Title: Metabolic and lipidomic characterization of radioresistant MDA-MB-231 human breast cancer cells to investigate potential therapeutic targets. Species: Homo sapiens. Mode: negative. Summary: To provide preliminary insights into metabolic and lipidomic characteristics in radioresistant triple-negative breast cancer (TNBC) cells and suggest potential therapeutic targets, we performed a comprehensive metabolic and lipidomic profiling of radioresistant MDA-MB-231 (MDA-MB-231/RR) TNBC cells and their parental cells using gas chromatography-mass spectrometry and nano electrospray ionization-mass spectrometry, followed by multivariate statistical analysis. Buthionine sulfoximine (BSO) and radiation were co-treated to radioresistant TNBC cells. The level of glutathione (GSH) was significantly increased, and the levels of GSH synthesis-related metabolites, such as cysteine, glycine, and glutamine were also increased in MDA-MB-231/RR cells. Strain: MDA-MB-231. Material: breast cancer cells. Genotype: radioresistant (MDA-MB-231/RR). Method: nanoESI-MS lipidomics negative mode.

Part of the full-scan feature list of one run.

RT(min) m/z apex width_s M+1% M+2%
1.83 593.7 7.4e3 1 - -
1.83 594.3 1.0e4 1 - -
1.84 585.6 1.0e4 4 - -
1.84 563.0 2.3e4 9 57 -
1.84 608.9 8.6e3 8 - -
1.84 561.1 8.2e3 9 - -
1.85 565.3 1.4e4 2 - -
1.85 786.0 1.3e4 3 - -
1.85 787.4 9.9e3 6 - -
1.85 760.4 8.1e3 4 - -
1.85 561.5 7.6e3 4 - -
1.85 786.5 1.2e4 3 - -
1.85 586.7 9.1e3 3 - -
1.85 582.9 7.4e3 6 - -
1.86 535.7 8.1e3 2 - -
1.86 563.2 1.9e4 1 - -
1.86 789.6 7.4e3 4 - -
1.87 611.1 7.4e3 3 - -
1.87 586.0 9.6e3 7 - -
1.87 536.9 1.3e4 3 - -
1.87 585.8 8.2e3 3 - -
1.87 565.8 7.6e3 5 - -
1.87 564.7 1.1e4 2 - -
1.88 563.7 1.4e4 3 - -
1.88 564.4 1.2e4 2 - -
1.88 788.5 1.5e4 5 - -
1.88 760.2 8.4e3 4 - -
1.88 587.2 7.7e3 2 - -
1.88 747.6 8.6e3 4 - -
1.89 785.3 8.8e3 3 - -
1.89 759.9 8.1e3 3 - -
1.89 585.6 7.7e3 2 - -
1.89 586.5 1.0e4 4 - -
1.90 585.2 1.6e4 3 - -
1.90 558.9 8.5e3 7 - -
1.90 610.6 7.9e3 13 - -
1.90 785.3 1.1e4 2 - -
1.90 587.0 1.2e4 11 - -
1.91 534.9 1.1e4 4 - -
1.91 587.2 9.4e3 2 - -
1.91 564.2 1.3e4 11 - -
1.91 787.8 7.7e3 2 - -
1.92 747.5 9.5e3 4 - -
1.92 564.9 1.3e4 3 - -
1.92 611.0 7.6e3 6 - -
1.92 537.1 1.5e4 12 31 -
1.92 786.7 1.2e4 12 - -
1.93 584.3 1.1e4 1 - -
1.93 536.5 9.9e3 4 - -
1.93 584.0 9.1e3 5 - -
1.93 611.0 7.7e3 5 - -
1.95 566.3 7.8e3 4 - -
1.95 563.0 2.1e4 6 - -
1.95 807.8 7.7e3 5 - -
1.95 586.1 1.1e4 7 - -
1.95 534.8 8.6e3 1 - -
1.95 760.7 7.4e3 4 - -
1.96 559.0 7.6e3 8 - -
1.96 564.1 1.4e4 4 - -
1.98 594.4 8.0e3 2 - -
